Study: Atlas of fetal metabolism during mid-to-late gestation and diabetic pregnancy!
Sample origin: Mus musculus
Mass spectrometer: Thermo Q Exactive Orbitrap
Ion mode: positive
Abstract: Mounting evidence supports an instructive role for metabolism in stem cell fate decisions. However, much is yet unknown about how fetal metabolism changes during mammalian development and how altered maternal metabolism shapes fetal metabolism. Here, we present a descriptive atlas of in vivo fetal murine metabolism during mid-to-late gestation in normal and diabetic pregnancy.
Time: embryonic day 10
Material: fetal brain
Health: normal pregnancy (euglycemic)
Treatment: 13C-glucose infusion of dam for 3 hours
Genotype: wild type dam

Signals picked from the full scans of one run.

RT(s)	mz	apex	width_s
1058	216.195	4.7e3	23
1058	78.956	4.7e3	72
1061	218.948	3.0e4	54
1061	362.896	1.6e4	37
1061	406.886	1.3e4	37
1061	198.961	1.2e4	75
1061	264.933	1.1e4	34
1061	161.998	9.7e3	190
1061	284.926	6.3e3	27
1061	380.020	6.2e3	34
1061	234.206	4.7e3	20
1065	186.943	1.1e5	41
1065	202.921	7.7e4	41
1065	164.930	6.4e4	44
1065	268.892	4.2e4	31
1065	212.127	3.7e4	24
1065	182.023	2.6e4	182
1065	145.018	1.2e4	165
1065	328.909	1.0e4	34
1065	284.919	9.5e3	37
1065	280.910	7.8e3	27
1065	328.883	6.7e3	14
1065	136.105	6.6e3	246
1068	226.936	8.7e4	27
1068	292.907	6.1e4	24
1068	166.046	5.2e4	214
1068	226.903	3.1e4	24
1068	186.911	2.8e4	27
1068	308.884	2.4e4	21
1068	374.855	1.7e4	21
1068	266.896	1.7e4	21
1068	204.922	1.3e4	27
1068	402.014	1.2e4	17
1068	310.911	8.9e3	27
1068	424.022	8.7e3	21
1068	270.893	7.8e3	14
1068	312.891	7.7e3	13
1068	290.883	7.4e3	14
1068	244.226	6.5e3	250
1068	284.294	5.5e3	21
1071	212.086	5.2e4	27
1071	398.871	3.3e4	17
1071	464.843	3.0e4	21
1071	212.063	2.3e4	27
1071	530.811	1.8e4	14
1071	163.029	1.4e4	127
1071	570.807	1.3e4	17
1071	414.848	1.3e4	14
1071	158.171	8.0e3	27
1071	158.159	7.4e3	17
1071	440.877	7.1e3	21
1075	158.158	8.0e3	31
1078	89.108	1.5e5	260
1078	392.286	6.5e3	44
1078	147.168	6.1e3	222
1081	142.005	3.4e4	79
1085	128.968	5.0e4	13
1085	141.138	1.1e4	37
1085	158.143	7.6e3	40
1091	128.993	1.0e5	21
1091	864.781	4.4e4	32
1091	937.773	4.2e4	35
1091	979.764	3.7e4	32
1091	216.066	2.3e4	80
1095	128.973	8.9e4	29
1095	811.801	7.0e4	35
1095	696.817	5.6e4	29
1095	234.928	5.6e4	18
1095	169.006	4.9e4	32
1095	948.762	3.1e4	32
1095	915.791	2.6e4	28
1095	749.799	2.6e4	25
1095	186.911	2.5e4	32
1095	718.800	2.2e4	22
1095	875.771	1.8e4	28
1095	106.942	1.7e4	16
1098	128.969	2.9e5	19
1098	128.992	2.8e5	25
1098	128.949	2.3e5	16
1098	147.998	1.9e5	32
1098	822.791	1.9e5	22
1098	128.935	1.7e5	22
1098	169.003	1.4e5	29
1098	705.836	1.4e5	22
1098	168.969	1.4e5	22
1098	168.940	1.4e5	22
1098	601.845	1.3e5	19
1098	128.939	1.3e5	15
1098	168.953	1.3e5	22
1098	128.933	1.2e5	19
1098	685.827	1.1e5	25
1098	727.818	1.0e5	28
1098	128.944	9.0e4	18
1098	212.032	8.9e4	25
1098	314.901	8.1e4	25
1098	853.791	7.8e4	28
1098	789.819	7.4e4	25
1098	128.961	7.0e4	25
1098	484.894	6.8e4	32
1098	209.972	5.6e4	25
1098	168.915	5.4e4	22
1098	70.316	4.7e4	16
1098	166.974	4.3e4	28
1098	234.907	4.3e4	18
1098	928.754	4.1e4	25
1098	296.974	3.8e4	22
1098	228.950	3.8e4	42
1098	658.771	3.8e4	22
1098	297.051	3.6e4	19
1098	780.799	3.6e4	32
1098	379.915	3.6e4	15
1098	235.010	3.5e4	19
1098	234.944	3.4e4	22
1098	675.338	3.4e4	18
1098	296.050	3.2e4	35
1098	539.845	3.2e4	15
1098	273.951	3.1e4	25
1098	623.826	2.9e4	21
1098	354.894	2.9e4	22
1098	885.293	2.7e4	19
1098	759.319	2.7e4	32
1098	84.963	2.7e4	15
1098	748.329	2.7e4	18
1098	665.817	2.2e4	32
1098	234.868	2.2e4	56
1098	843.302	2.1e4	28
1098	72.758	2.1e4	12
1098	602.346	1.9e4	25
1098	296.785	1.9e4	22
1098	234.964	1.8e4	22
1098	686.328	1.8e4	28
1098	74.229	1.8e4	19
1098	286.927	1.7e4	35
1098	274.813	1.6e4	15
1098	106.984	1.5e4	16
1098	106.960	1.1e4	22
1101	508.845	3.3e5	22
1101	592.827	2.7e5	22
1101	676.809	2.6e5	22
1101	738.809	2.4e5	22
1101	552.809	2.0e5	19
1101	486.837	2.0e5	19
1101	590.854	1.9e5	19
1101	674.836	1.8e5	22
1101	530.827	1.7e5	22
1101	663.845	1.7e5	22
1101	621.854	1.6e5	25
1101	614.809	1.6e5	22
1101	579.863	1.4e5	19
1101	862.809	1.4e5	19
1101	698.791	1.3e5	25
1101	906.774	1.3e5	22
1101	747.827	1.1e5	22
1101	946.792	1.1e5	19
1101	559.854	1.1e5	19
1101	636.791	8.5e4	22
1101	769.809	8.4e4	28
1101	186.956	7.3e4	25
1101	140.971	6.8e4	86
1101	537.872	6.7e4	19
1101	782.773	6.3e4	22
1101	190.953	6.1e4	25
1101	398.884	5.8e4	19
1101	317.915	5.8e4	19
1101	145.980	5.7e4	25
1101	517.863	5.7e4	22
1101	528.854	5.5e4	19
1101	612.836	4.8e4	19
1101	720.771	4.8e4	22
1101	717.328	4.4e4	18
1101	591.355	4.2e4	15
1101	127.969	3.8e4	22
1101	72.081	3.8e4	266
1101	79.647	3.8e4	19
1101	592.800	3.6e4	19
1101	124.097	3.5e4	904
1101	622.356	3.5e4	22
1101	664.346	3.3e4	22
1101	633.346	3.3e4	19
1101	844.772	3.3e4	22
1101	77.205	3.2e4	12
1101	312.906	3.1e4	25
1101	581.836	2.9e4	18
1101	804.754	2.9e4	19
1101	707.810	2.9e4	25
1101	378.878	2.8e4	22
1101	356.896	2.6e4	29
1101	497.853	2.5e4	25
1101	136.949	2.3e4	35
1101	88.978	2.3e4	22
1101	728.319	2.2e4	28
1101	791.790	2.2e4	25
1101	82.027	2.1e4	32
1101	812.302	2.1e4	16
1101	770.311	1.9e4	18
1101	969.274	1.9e4	21
1101	86.536	1.7e4	15
1101	455.862	1.5e4	18
1101	157.083	1.5e4	28
1101	340.040	1.5e4	35
